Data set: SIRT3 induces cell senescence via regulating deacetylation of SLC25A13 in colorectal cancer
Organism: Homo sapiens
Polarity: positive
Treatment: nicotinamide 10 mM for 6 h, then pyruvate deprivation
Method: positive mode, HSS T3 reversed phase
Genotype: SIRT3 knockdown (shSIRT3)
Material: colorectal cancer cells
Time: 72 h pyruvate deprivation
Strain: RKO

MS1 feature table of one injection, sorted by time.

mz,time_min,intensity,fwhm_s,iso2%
423.115,8.06,1.2e6,3,-
327.165,8.06,1.1e6,3,-
340.123,8.06,1.0e6,4,-
294.143,8.06,1.0e6,3,-
311.123,8.06,9.4e5,6,-
239.085,8.06,8.4e5,3,-
490.158,8.06,8.0e5,3,-
375.185,8.06,7.4e5,4,-
172.060,8.07,5.8e6,4,-
283.102,8.07,5.7e6,3,-
99.080,8.07,5.5e6,16,-
272.159,8.07,4.6e6,4,-
208.132,8.07,4.1e6,4,-
493.105,8.07,3.6e6,4,-
288.619,8.07,3.3e6,3,-
568.135,8.07,2.7e6,4,-
267.126,8.07,2.6e6,4,-
216.086,8.07,2.6e6,3,-
281.105,8.07,2.5e6,3,-
216.195,8.07,2.5e6,3,-
241.073,8.07,2.2e6,4,-
286.600,8.07,2.1e6,3,-
563.551,8.07,2.1e6,3,-
257.112,8.07,2.1e6,6,-
247.164,8.07,2.0e6,5,-
304.149,8.07,1.7e6,6,-
572.147,8.07,1.6e6,3,-
362.154,8.07,1.2e6,4,-
302.170,8.07,1.2e6,4,-
367.195,8.07,1.1e6,5,-
401.166,8.07,1.0e6,3,-
459.169,8.07,1.0e6,3,-
136.075,8.07,9.6e5,14,-
281.112,8.07,9.5e5,3,-
188.091,8.07,9.5e5,4,-
255.096,8.07,7.9e5,7,-
213.122,8.07,7.4e5,13,-
451.147,8.07,6.4e5,6,-
154.049,8.07,4.7e5,45,-
378.131,8.09,5.0e6,4,-
485.356,8.09,3.9e6,6,-
209.091,8.09,2.1e6,3,-
378.061,8.09,2.0e6,5,-
158.080,8.09,1.8e6,17,-
493.194,8.09,1.8e6,4,-
408.104,8.09,1.7e6,3,-
158.117,8.09,1.3e6,6,-
260.159,8.09,1.1e6,6,-
323.125,8.09,1.1e6,4,-
351.118,8.09,9.3e5,4,-
533.152,8.09,7.5e5,3,-
202.107,8.09,6.6e5,3,-
154.060,8.10,5.9e6,4,-
267.107,8.10,4.7e6,3,-
112.050,8.10,4.6e6,5,-
664.168,8.10,3.7e6,3,-
295.127,8.10,3.5e6,3,-
81.034,8.10,3.2e6,4,-
204.122,8.10,2.9e6,8,-
117.054,8.10,2.5e6,5,-
204.086,8.10,2.0e6,4,-
186.112,8.10,1.9e6,3,-
279.100,8.10,1.7e6,3,-
280.128,8.10,1.7e6,3,-
257.518,8.10,1.5e6,4,-
449.222,8.10,1.4e6,4,-
360.211,8.10,6.0e5,5,-
95.049,8.12,6.1e6,6,-
77.039,8.12,5.4e6,3,-
384.770,8.12,5.3e6,5,-
121.078,8.12,4.2e6,3,-
79.054,8.12,4.0e6,4,-
221.169,8.12,3.8e6,5,-
485.185,8.12,3.0e6,3,-
121.065,8.12,2.9e6,3,-
119.073,8.12,2.9e6,3,-
99.044,8.12,2.7e6,5,-
318.164,8.12,2.7e6,13,-
310.127,8.12,2.5e6,3,-
132.052,8.12,2.4e6,3,-
344.180,8.12,2.3e6,5,-
219.133,8.12,2.3e6,5,-
105.070,8.12,2.2e6,3,-
304.131,8.12,2.0e6,3,-
336.153,8.12,2.0e6,4,-
440.114,8.12,1.9e6,3,-
483.119,8.12,1.9e6,4,-
491.142,8.12,1.7e6,3,-
438.115,8.12,1.5e6,4,-
293.115,8.12,1.5e6,3,-
144.080,8.12,1.5e6,4,-
320.124,8.12,1.3e6,7,-
119.068,8.12,1.2e6,3,-
96.841,8.12,1.1e6,5,-
215.047,8.12,6.5e5,3,-
342.013,8.12,5.6e5,3,-
740.352,8.13,5.9e6,4,-
454.153,8.13,3.7e6,4,-
404.110,8.13,2.9e6,3,-
192.137,8.13,2.7e6,3,-
230.101,8.13,2.5e6,3,-
263.934,8.13,2.4e6,4,-
305.169,8.13,2.2e6,4,-
571.144,8.13,1.9e6,3,-
246.096,8.13,1.5e6,3,-
601.331,8.13,1.0e6,6,-
584.202,8.14,5.8e6,3,-
360.200,8.14,5.2e6,3,-
189.122,8.14,4.7e6,4,-
242.174,8.14,4.2e6,4,-
187.143,8.14,3.6e6,3,-
82.065,8.14,3.5e6,177,-
263.683,8.14,3.1e6,5,-
267.096,8.14,3.0e6,3,-
480.708,8.14,3.0e6,3,-
470.720,8.14,2.5e6,3,-
542.682,8.14,2.5e6,3,-
233.148,8.14,2.1e6,4,-
436.227,8.14,2.0e6,3,-
621.190,8.14,1.9e6,5,-
358.195,8.14,1.9e6,4,-
252.676,8.14,1.8e6,3,-
712.074,8.14,1.3e6,5,-
330.201,8.14,1.3e6,4,-
252.927,8.14,1.3e6,4,-
526.359,8.14,1.1e6,3,-
265.195,8.14,1.1e6,3,-
237.087,8.14,1.0e6,3,-
362.757,8.14,9.0e5,5,-
379.142,8.14,8.1e5,4,-
333.164,8.14,7.1e5,6,-
237.122,8.16,3.5e6,5,-
203.138,8.16,3.2e6,3,-
434.778,8.16,3.2e6,4,-
346.221,8.16,3.2e6,5,-
621.316,8.16,2.9e6,3,-
710.360,8.16,2.7e6,3,-
224.080,8.16,2.7e6,3,-
708.507,8.16,2.4e6,4,-
361.114,8.16,2.0e6,3,-
140.070,8.16,1.7e6,12,-
406.126,8.16,1.2e6,7,-
190.052,8.16,1.2e6,3,-
234.078,8.16,1.2e6,4,-
375.186,8.16,1.1e6,5,-
201.122,8.16,1.1e6,4,-
507.264,8.16,9.4e5,3,-
370.134,8.16,9.0e5,9,-
246.144,8.16,8.2e5,7,-
332.216,8.16,5.8e5,3,-
131.974,8.16,4.7e5,36,-
618.070,8.17,5.5e6,3,-
617.945,8.17,5.4e6,4,-
823.423,8.17,4.6e6,3,-
823.590,8.17,4.5e6,3,-
194.117,8.17,3.5e6,4,-
823.925,8.17,3.2e6,3,-
705.792,8.17,2.6e6,3,-
275.159,8.17,2.3e6,6,-
617.694,8.17,2.2e6,3,-
288.687,8.17,2.1e6,4,-
288.938,8.17,2.0e6,3,-
706.651,8.17,1.8e6,3,-
708.363,8.17,1.8e6,3,-
618.446,8.17,1.8e6,3,-
549.285,8.17,1.5e6,3,-
593.263,8.17,1.3e6,3,-
620.195,8.17,1.1e6,3,-
273.107,8.17,1.1e6,3,-
384.580,8.17,9.8e5,3,-
549.508,8.17,9.7e5,4,-
267.783,8.17,9.2e5,4,-
192.101,8.17,8.4e5,7,-
823.254,8.17,8.1e5,3,-
369.211,8.17,7.8e5,3,-
169.096,8.17,6.8e5,4,-
617.819,8.19,5.3e6,3,-
184.096,8.19,4.6e6,4,-
271.176,8.19,3.9e6,3,-
394.162,8.19,3.7e6,4,-
461.208,8.19,3.5e6,3,-
281.098,8.19,3.1e6,5,-
90.055,8.19,2.9e6,5,-
315.202,8.19,1.9e6,4,-
275.512,8.19,1.7e6,3,-
557.745,8.19,1.3e6,3,-
348.175,8.19,1.2e6,5,-
136.112,8.19,1.1e6,6,-
362.154,8.19,9.5e5,4,-
322.192,8.19,9.5e5,3,-
225.086,8.19,8.3e5,9,-
280.139,8.19,7.9e5,3,-
83.049,8.19,5.7e5,7,-
373.206,8.19,5.3e5,6,-
146.117,8.20,6.1e6,3,-
100.076,8.20,3.7e6,6,-
484.786,8.20,2.1e6,4,-
376.169,8.20,1.8e6,5,-
685.387,8.20,1.5e6,4,-
100.112,8.20,1.5e6,3,-
304.863,8.20,1.5e6,5,-
253.117,8.20,1.4e6,3,-
281.148,8.20,1.2e6,4,-
527.178,8.20,1.2e6,4,-
332.180,8.20,1.1e6,6,-
411.018,8.20,1.1e6,19,-
198.075,8.20,1.0e6,5,-
390.185,8.20,9.6e5,3,-
313.691,8.20,8.7e5,3,-
583.374,8.20,8.4e5,4,-
345.110,8.20,7.8e5,3,-
255.230,8.20,4.6e5,123,-
83.086,8.20,4.0e5,26,-
343.197,8.21,5.7e6,4,-
359.102,8.21,5.6e6,4,-
441.786,8.21,2.3e6,4,-
253.082,8.21,2.0e6,4,-
316.185,8.21,5.8e5,6,-
280.128,8.21,5.3e5,3,-
286.175,8.23,4.9e6,5,-
295.127,8.23,4.8e6,4,-
505.157,8.23,4.6e6,4,-
292.191,8.23,4.4e6,4,-
256.174,8.23,2.8e6,3,-
261.130,8.23,2.7e6,3,-
292.441,8.23,2.5e6,5,-
280.184,8.23,2.4e6,6,-
304.149,8.23,1.6e6,5,-
389.251,8.23,1.5e6,4,-
367.148,8.23,1.2e6,5,-
404.128,8.23,9.7e5,3,-
338.201,8.23,7.3e5,3,-
289.093,8.23,7.1e5,4,-
209.128,8.23,7.0e5,3,-
454.264,8.23,6.5e5,3,-
357.211,8.23,5.3e5,4,-
188.091,8.23,5.1e5,5,-
402.210,8.24,4.3e6,3,-
599.387,8.24,3.9e6,4,-
231.169,8.24,3.8e6,7,-
172.132,8.24,3.2e6,6,-
254.641,8.24,2.2e6,3,-
176.037,8.24,1.9e6,4,-
117.057,8.24,1.5e6,3,-
271.844,8.24,1.1e6,3,-
365.210,8.24,1.1e6,5,-
197.128,8.24,1.0e6,8,-
344.180,8.24,9.6e5,4,-
281.435,8.24,9.1e5,5,-
376.149,8.24,7.8e5,3,-
260.090,8.24,7.7e5,6,-
372.200,8.24,6.4e5,4,-
275.180,8.24,6.4e5,5,-
415.217,8.24,6.2e5,10,-
410.154,8.24,5.6e5,4,-
577.178,8.24,5.0e5,4,-
274.929,8.24,4.7e5,8,-
328.198,8.26,4.0e6,4,-
337.138,8.26,3.9e6,4,-
170.059,8.26,3.8e6,4,-
262.200,8.26,3.6e6,4,-
409.185,8.26,3.6e6,3,-
130.065,8.26,3.0e6,5,-
278.184,8.26,2.9e6,5,-
422.121,8.26,2.9e6,4,-
160.075,8.26,2.4e6,5,-
142.086,8.26,2.3e6,5,-
326.206,8.26,2.0e6,5,-
206.094,8.26,1.9e6,4,-
143.072,8.26,1.9e6,4,-
417.103,8.26,1.7e6,4,-
446.236,8.26,1.6e6,4,-
170.080,8.26,1.5e6,6,-
216.086,8.26,1.5e6,4,-
203.081,8.26,1.0e6,5,-
265.674,8.26,1.0e6,5,-
221.091,8.26,9.3e5,5,-
549.184,8.26,8.7e5,5,-
317.446,8.26,7.7e5,6,-
228.097,8.26,7.4e5,4,-
301.175,8.26,7.1e5,6,-
352.148,8.26,5.8e5,9,-
244.080,8.26,5.8e5,4,-
388.115,8.26,5.5e5,5,-
247.164,8.26,5.3e5,4,-
229.117,8.26,5.0e5,18,-
285.096,8.26,4.9e5,17,-
238.106,8.27,2.6e6,5,-
305.155,8.27,2.4e6,5,-
427.155,8.27,1.9e6,4,-
333.073,8.27,1.7e6,4,-
176.073,8.27,1.6e6,7,-
222.148,8.27,1.3e6,4,-
244.153,8.27,1.2e6,4,-
218.101,8.27,9.7e5,6,-
317.195,8.27,8.6e5,7,-
342.873,8.27,8.2e5,5,-
399.634,8.27,7.4e5,5,-
510.708,8.27,7.2e5,4,-
322.210,8.27,6.6e5,5,-
229.166,8.27,4.6e5,7,-
519.173,8.27,4.4e5,6,-
505.248,8.29,3.4e6,5,-
283.174,8.29,2.7e6,5,-
179.036,8.29,2.4e6,4,-
304.127,8.29,1.3e6,3,-
478.183,8.29,1.1e6,5,-
295.164,8.29,1.1e6,5,-
289.174,8.29,9.9e5,4,-
383.227,8.29,9.8e5,5,-
460.215,8.29,6.9e5,4,-
360.211,8.29,5.1e5,5,-
276.133,8.29,4.5e5,6,-
311.125,8.29,3.8e5,5,-
80.050,8.30,5.4e6,120,-
335.104,8.30,3.1e6,4,-
699.402,8.30,1.9e6,4,-
339.153,8.30,1.7e6,6,-
146.081,8.30,1.1e6,6,-
90.526,8.30,9.8e5,89,-
135.047,8.30,9.5e5,4,-
404.110,8.30,8.5e5,4,-
372.218,8.30,7.0e5,8,-
480.306,8.30,6.5e5,15,-
150.127,8.30,6.3e5,9,-
123.116,8.30,4.4e5,15,-
289.120,8.32,2.1e6,6,-
309.143,8.32,1.6e6,6,-
320.159,8.32,1.6e6,5,-
265.153,8.32,8.3e5,6,-
228.122,8.32,5.7e5,6,-
307.205,8.32,5.6e5,5,-
334.138,8.32,5.5e5,5,-
111.044,8.32,5.5e5,31,-
192.137,8.32,5.5e5,4,-
454.154,8.32,4.3e5,6,-
640.743,8.32,4.2e5,4,-
115.075,8.32,3.9e5,54,-
111.522,8.32,3.7e5,9,-
155.154,8.33,4.1e6,4,-
245.185,8.33,3.2e6,7,-
332.870,8.33,2.9e6,5,-
344.226,8.33,2.8e6,4,-
296.092,8.33,2.5e6,4,-
275.047,8.33,2.4e6,5,-
172.060,8.33,1.7e6,4,-
320.123,8.33,1.7e6,5,-
346.196,8.33,1.2e6,6,-
327.200,8.33,1.2e6,4,-
691.323,8.33,9.5e5,5,-
236.127,8.33,8.0e5,4,-
349.182,8.33,7.9e5,4,-
327.130,8.33,7.3e5,6,-
273.098,8.33,6.1e5,4,-
774.421,8.33,6.0e5,4,-
129.054,8.33,4.9e5,57,-
284.184,8.33,4.4e5,4,-
401.166,8.33,4.3e5,5,-
389.123,8.35,3.7e6,4,-
459.127,8.35,3.6e6,5,-
272.184,8.35,3.2e6,5,-
233.058,8.35,8.7e5,6,-
498.802,8.35,7.4e5,4,-
99.531,8.35,7.3e5,81,-
385.243,8.35,5.6e5,7,-
378.164,8.35,5.4e5,7,-
327.085,8.35,4.3e5,4,-
130.159,8.37,1.8e6,4,-
115.039,8.37,1.6e6,17,-
464.168,8.37,9.2e5,7,-
344.180,8.37,7.6e5,6,-
328.221,8.37,6.5e5,7,-
388.252,8.38,2.0e6,5,-
278.101,8.38,1.3e6,4,-
360.236,8.38,7.6e5,5,-
142.049,8.38,6.1e5,6,-
321.146,8.38,5.2e5,7,-
232.080,8.38,4.4e5,9,-
476.247,8.38,4.4e5,5,-
143.106,8.38,4.0e5,11,-
393.208,8.38,4.0e5,4,-
301.118,8.40,3.1e6,4,-
261.126,8.40,2.9e6,4,-
169.075,8.40,1.4e6,4,-
194.047,8.40,1.3e6,4,-
262.110,8.40,9.7e5,5,-
224.091,8.40,9.7e5,5,-
275.159,8.40,7.6e5,7,-
374.227,8.40,7.5e5,6,-
130.966,8.40,6.9e5,79,-
229.063,8.40,6.0e5,4,-
347.180,8.40,4.2e5,4,-
457.110,8.41,4.3e6,6,-
217.096,8.41,1.8e6,5,-
218.174,8.41,9.7e5,4,-
399.126,8.41,8.9e5,5,-
117.102,8.41,7.7e5,4,-
249.156,8.41,7.0e5,3,-
156.101,8.41,5.8e5,8,-
178.052,8.41,5.4e5,4,-
